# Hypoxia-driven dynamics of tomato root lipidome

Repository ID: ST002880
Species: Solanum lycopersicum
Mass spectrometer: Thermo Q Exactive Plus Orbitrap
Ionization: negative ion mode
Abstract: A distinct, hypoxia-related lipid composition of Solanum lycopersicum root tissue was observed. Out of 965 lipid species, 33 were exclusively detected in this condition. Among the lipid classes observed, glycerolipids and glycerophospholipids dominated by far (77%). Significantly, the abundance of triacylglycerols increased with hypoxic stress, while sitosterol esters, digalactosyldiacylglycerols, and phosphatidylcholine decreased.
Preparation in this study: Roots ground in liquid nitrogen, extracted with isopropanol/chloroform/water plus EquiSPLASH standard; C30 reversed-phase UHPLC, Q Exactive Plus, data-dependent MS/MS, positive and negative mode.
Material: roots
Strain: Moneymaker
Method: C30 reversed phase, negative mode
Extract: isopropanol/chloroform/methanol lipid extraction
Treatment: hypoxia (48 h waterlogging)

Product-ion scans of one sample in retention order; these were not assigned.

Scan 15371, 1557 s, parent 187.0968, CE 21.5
[59.0123:14]; [83.0487:15]; [99.9244:16]; [115.9193:19]; [116.9268:15]; [125.0595:17]; [125.0958:463]; [126.0996:27]; [142.8976:65]; [143.0702:16]; [143.1064:18]; [143.8978:98]; [158.8917:93]; [159.8929:135]; [169.0864:27]; [187.0969:1000]

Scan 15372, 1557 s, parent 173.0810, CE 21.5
[53.8951:22]; [59.0122:67]; [111.0802:550]; [112.0835:31]; [116.9269:35]; [129.0546:28]; [129.0904:54]; [129.8780:158]; [173.0810:1000]

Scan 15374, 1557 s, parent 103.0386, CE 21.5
[57.0331:1000]; [59.0486:255]; [67.9883:58]; [100.9245:92]; [103.0385:374]

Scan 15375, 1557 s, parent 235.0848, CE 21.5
[71.0383:603]; [89.9240:186]; [90.9321:433]; [98.9474:162]; [102.9321:311]; [103.9188:287]; [106.9267:266]; [128.9842:309]; [145.0155:1000]; [145.9296:185]; [146.9588:582]; [160.8917:127]; [173.0112:320]; [178.0400:191]; [197.0784:140]; [202.9391:366]

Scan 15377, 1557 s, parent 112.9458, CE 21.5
[68.9942:1000]

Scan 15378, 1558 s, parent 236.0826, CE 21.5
[87.9242:64]; [91.9299:256]; [103.9187:371]; [133.9771:76]; [135.9921:80]; [145.9296:119]; [162.8921:152]; [174.0088:269]; [176.0242:829]; [178.0400:1000]; [190.9277:169]; [203.8644:112]; [203.9400:135]; [204.9406:130]; [236.0831:259]

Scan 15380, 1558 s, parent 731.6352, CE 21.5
[336.6980:8]; [337.8250:7]; [447.3037:8]; [687.6459:57]; [731.6349:1000]

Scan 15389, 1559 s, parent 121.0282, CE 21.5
[70.5150:150]; [94.0282:45]; [98.6906:19]; [100.6271:21]; [114.3156:21]; [121.0281:1000]

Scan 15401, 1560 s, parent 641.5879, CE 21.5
[597.5980:61]; [641.5880:1000]

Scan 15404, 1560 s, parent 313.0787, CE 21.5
[70.9419:136]; [75.0073:517]; [91.0206:1000]; [163.8390:74]; [192.9474:24]; [255.2326:87]; [261.7298:23]; [297.0473:71]

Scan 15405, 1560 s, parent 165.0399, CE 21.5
[92.8757:36]; [96.9586:46]; [121.0282:281]; [121.0645:52]; [149.0083:1000]; [150.0072:38]; [165.0408:626]

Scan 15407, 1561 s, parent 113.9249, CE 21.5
[57.0331:22]; [59.0486:45]; [68.9942:1000]; [69.9976:936]; [97.9298:46]; [113.9248:410]

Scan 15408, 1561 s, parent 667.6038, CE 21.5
[90.0351:10]; [90.1002:10]; [512.7817:11]; [528.7960:11]; [623.6179:64]; [624.1648:13]; [667.6037:1000]

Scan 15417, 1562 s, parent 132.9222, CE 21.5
[100.9319:55]; [115.9193:1000]; [116.9194:48]; [132.9221:187]

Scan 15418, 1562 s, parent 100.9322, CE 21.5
[99.9243:381]; [100.9026:13]; [100.9245:421]; [100.9322:1000]; [100.9445:232]; [100.9654:18]; [101.0231:13]

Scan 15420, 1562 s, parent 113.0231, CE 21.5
[68.9942:1000]

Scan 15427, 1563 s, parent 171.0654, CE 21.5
[99.0802:78]; [105.9855:73]; [109.0642:102]; [112.9843:95]; [127.0753:1000]; [171.0655:472]

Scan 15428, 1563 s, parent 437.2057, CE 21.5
[65.9736:27]; [68.9941:101]; [89.8806:26]; [112.9842:1000]; [118.0940:22]; [163.8193:23]

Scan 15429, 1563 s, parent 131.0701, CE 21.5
[73.9437:102]; [85.0642:403]; [87.0437:1000]; [99.9240:236]; [113.0225:121]; [113.9247:542]; [131.0698:676]

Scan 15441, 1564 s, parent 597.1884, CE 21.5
[59.0248:28]; [70.8813:52]; [70.8855:92]; [100.9321:179]; [112.9840:104]; [115.9193:377]; [158.9744:1000]; [175.9479:21]; [242.2993:29]; [247.0419:24]; [461.3731:29]; [530.2891:31]; [574.1799:31]

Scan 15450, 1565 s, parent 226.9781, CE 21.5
[68.9943:73]; [112.9842:1000]

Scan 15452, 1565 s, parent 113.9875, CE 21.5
[57.0330:26]; [59.0486:61]; [68.9942:1000]; [69.9976:876]; [70.0282:21]; [97.9298:55]; [113.9875:190]

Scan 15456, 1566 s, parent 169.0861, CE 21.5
[71.0486:104]; [72.9679:25]; [85.1137:33]; [97.0643:93]; [124.9894:31]; [125.0597:124]; [125.0959:1000]; [134.8644:83]; [158.9449:31]; [169.0859:436]

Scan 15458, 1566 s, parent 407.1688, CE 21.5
[68.9941:65]; [71.0783:179]; [112.9843:1000]; [247.2712:35]; [405.4392:39]

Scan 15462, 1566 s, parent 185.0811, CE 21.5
[71.0232:181]; [76.0411:37]; [79.0120:34]; [80.9051:37]; [97.0640:45]; [113.0960:54]; [123.0802:95]; [125.0958:179]; [127.8882:52]; [138.8892:72]; [139.8886:47]; [140.8988:811]; [141.0910:646]; [156.8938:1000]; [172.0898:37]; [185.0816:370]

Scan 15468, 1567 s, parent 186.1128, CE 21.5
[68.0452:21]; [99.9244:24]; [125.0958:602]; [127.8882:24]; [139.8881:34]; [141.9035:22]; [142.8972:133]; [158.8922:229]; [159.7983:20]; [169.0862:25]; [186.1126:1000]

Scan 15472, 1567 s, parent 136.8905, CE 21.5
[64.8952:25]; [93.0331:268]; [136.8905:1000]

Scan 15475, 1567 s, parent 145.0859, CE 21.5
[83.0488:121]; [99.0800:73]; [99.9240:47]; [100.9321:346]; [101.0592:149]; [101.9324:28]; [115.9193:1000]; [116.9195:96]; [116.9272:48]; [145.0853:129]

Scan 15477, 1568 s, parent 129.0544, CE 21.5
[82.9786:256]; [85.0279:1000]; [99.9243:306]; [101.0229:427]

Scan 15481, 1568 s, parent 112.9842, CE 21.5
[68.9942:1000]; [112.9842:100]
